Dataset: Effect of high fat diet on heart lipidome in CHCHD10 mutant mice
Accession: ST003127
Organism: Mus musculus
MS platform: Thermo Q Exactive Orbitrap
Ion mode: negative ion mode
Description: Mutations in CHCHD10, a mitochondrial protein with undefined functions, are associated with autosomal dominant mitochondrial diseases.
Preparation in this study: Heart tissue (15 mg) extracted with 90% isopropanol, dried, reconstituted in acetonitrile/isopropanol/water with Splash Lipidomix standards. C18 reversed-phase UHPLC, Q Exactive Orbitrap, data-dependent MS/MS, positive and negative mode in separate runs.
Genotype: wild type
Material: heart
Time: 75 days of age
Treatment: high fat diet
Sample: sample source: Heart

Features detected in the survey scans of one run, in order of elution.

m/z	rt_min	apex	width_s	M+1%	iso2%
225.8975	27.44	8.1e4	6	-	-
893.8131	27.44	7.8e4	7	-	-
553.8755	27.44	7.6e4	12	-	-
960.7854	27.44	6.8e4	7	-	-
718.8559	27.44	6.6e4	6	-	-
961.8003	27.44	6.0e4	6	-	-
400.9097	27.46	1.6e5	8	-	-
688.8340	27.46	1.2e5	7	-	-
756.8212	27.46	1.2e5	8	-	-
620.8465	27.46	1.1e5	8	-	-
332.9224	27.46	1.0e5	10	-	-
824.8088	27.46	1.0e5	7	-	-
621.8635	27.46	9.2e4	12	-	-
552.8588	27.46	8.9e4	8	-	-
378.9188	27.46	8.7e4	11	-	-
446.9064	27.46	6.8e4	7	-	-
798.8107	27.46	6.6e4	11	-	-
624.8690	27.48	8.0e4	9	-	-
866.7994	27.48	6.6e4	10	-	-
556.8815	27.50	6.4e4	10	-	-
458.8799	27.50	6.3e4	10	21	-
526.8694	27.50	6.2e4	9	-	-
698.8734	27.50	6.1e4	10	-	-
790.5410	27.54	4.4e5	9	49	-
766.5411	27.54	3.7e5	9	42	12
854.5937	27.54	3.5e5	7	47	20
878.5938	27.54	2.5e5	7	52	-
804.5781	27.54	2.1e5	7	-	-
830.5941	27.54	1.9e5	7	52	-
774.5459	27.54	1.5e5	10	-	-
832.6090	27.54	1.3e5	9	48	-
747.5193	27.54	1.2e5	7	-	-
742.5411	27.54	6.9e4	9	-	-
850.5626	27.60	2.4e5	9	53	-
885.5521	27.60	2.3e5	9	50	23
826.5628	27.60	1.8e5	7	56	-
746.5149	27.60	1.5e5	9	-	-
834.5308	27.60	8.3e4	14	52	-
655.5647	27.60	8.0e4	9	39	-
638.5743	27.60	7.5e4	9	38	-
775.5502	27.60	7.0e4	9	-	-
683.5960	27.60	6.4e4	7	43	-
354.0621	27.71	7.9e4	23	14	-
347.0406	27.75	9.6e4	58	14	-
346.0566	27.77	9.7e4	47	13	-
242.9439	28.88	6.6e4	88	-	-
304.9147	29.07	2.4e5	62	-	-
